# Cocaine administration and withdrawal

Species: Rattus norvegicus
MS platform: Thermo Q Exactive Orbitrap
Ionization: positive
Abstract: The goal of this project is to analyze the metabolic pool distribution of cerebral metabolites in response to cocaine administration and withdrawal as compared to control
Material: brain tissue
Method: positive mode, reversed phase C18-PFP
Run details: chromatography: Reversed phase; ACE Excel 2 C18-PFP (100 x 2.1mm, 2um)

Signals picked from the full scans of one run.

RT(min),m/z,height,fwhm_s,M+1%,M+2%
6.12,568.0,2.5e4,3,-,-
6.12,614.1,2.5e4,13,-,-
6.12,413.2,4.3e4,5,-,-
6.12,568.5,2.9e4,7,-,-
6.12,902.6,2.5e4,4,-,-
6.12,730.1,2.5e4,8,-,-
6.13,410.8,1.1e5,3,-,-
6.13,640.0,6.8e4,13,53,-
6.13,874.5,6.7e4,13,69,-
6.13,714.1,6.6e4,5,54,-
6.13,689.4,6.2e4,5,-,-
6.13,688.2,3.8e4,5,-,-
6.13,414.0,3.8e4,3,-,-
6.13,405.0,3.7e4,4,-,-
6.13,416.1,3.3e4,3,-,-
6.13,663.4,3.3e4,3,-,-
6.13,596.3,3.1e4,12,57,-
6.13,370.4,2.9e4,5,-,-
6.13,731.1,2.8e4,6,70,-
6.13,716.2,2.8e4,13,60,-
6.13,693.3,2.6e4,6,68,-
6.13,586.2,2.6e4,12,-,-
6.13,885.9,2.6e4,5,89,-
6.13,425.3,2.5e4,3,-,-
6.13,727.6,2.5e4,5,-,-
6.13,407.3,2.4e4,7,-,-
6.13,881.0,2.4e4,3,-,-
6.14,666.3,9.0e4,10,52,-
6.14,412.9,7.1e4,3,-,-
6.14,606.3,5.8e4,6,55,-
6.14,393.2,5.2e4,3,-,-
6.14,484.2,3.4e4,5,-,-
6.14,682.2,3.3e4,10,-,-
6.14,903.8,3.3e4,10,-,-
6.14,402.2,3.2e4,5,-,-
6.14,489.4,3.2e4,3,-,-
6.14,419.2,2.9e4,8,-,-
6.14,642.1,2.9e4,9,-,-
6.14,866.4,2.9e4,15,-,-
6.14,664.9,2.8e4,5,-,-
6.14,683.2,2.8e4,8,-,-
6.14,368.6,2.7e4,11,-,-
6.14,654.2,2.7e4,6,-,-
6.14,434.2,2.6e4,4,-,-
6.14,865.5,2.6e4,3,-,-
6.14,528.4,2.6e4,4,-,-
6.14,655.3,2.6e4,13,-,-
6.14,687.4,2.5e4,4,-,-
6.14,638.3,2.5e4,6,-,-
6.14,906.0,2.5e4,9,-,-
6.14,475.4,2.5e4,2,-,-
6.15,607.6,4.2e4,10,-,-
6.15,892.3,3.1e4,13,-,-
6.15,436.5,2.5e4,4,-,-
6.16,765.4,2.6e4,7,-,-
6.16,862.7,2.6e4,3,-,-
6.17,338.4,1.1e5,3,29,-
6.17,864.7,3.7e4,5,-,-
6.17,354.9,3.3e4,7,-,-
6.17,874.0,3.0e4,4,-,-
6.18,96.2,9.5e4,3,-,-
6.19,300.2,6.8e4,12,-,-
6.19,609.3,5.5e4,15,-,-
6.19,879.9,2.5e4,6,-,-
6.19,698.3,2.5e4,6,-,-
6.20,369.4,4.7e4,13,-,-
6.20,313.2,4.6e4,8,-,-
6.20,515.9,2.6e4,3,-,-
6.21,423.0,8.1e4,3,41,26
6.21,288.9,5.6e4,6,-,-
6.21,904.4,3.2e4,9,-,-
6.21,593.3,2.7e4,15,-,-
6.21,590.7,2.6e4,5,-,-
6.21,665.7,4.8e4,4,-,-
6.21,602.4,4.1e4,5,-,-
6.21,391.1,2.7e4,18,-,-
6.22,141.2,8.4e4,14,-,-
6.22,251.1,8.3e4,16,-,-
6.22,254.8,7.6e4,9,-,-
6.22,234.0,5.3e4,14,-,-
6.22,605.4,4.7e4,4,-,-
6.22,422.3,3.6e4,5,-,-
6.22,842.4,3.1e4,10,-,-
6.22,612.3,2.9e4,6,-,-
6.22,228.2,2.7e4,11,-,-
6.22,906.6,2.7e4,5,-,-
6.22,942.3,2.5e4,10,-,-
6.22,904.8,2.5e4,8,-,-
6.22,888.4,2.4e4,4,84,-
6.22,625.5,2.4e4,5,-,-
6.23,608.3,1.2e5,14,-,-
6.23,155.1,1.1e5,11,-,-
6.23,282.0,7.2e4,3,-,-
6.23,200.1,6.4e4,8,-,-
6.23,274.1,5.0e4,7,-,-
6.23,315.0,3.7e4,6,-,-
6.23,225.0,3.6e4,11,-,-
6.23,388.0,3.4e4,3,-,-
6.23,237.0,3.4e4,15,-,-
6.23,882.8,2.8e4,8,-,-
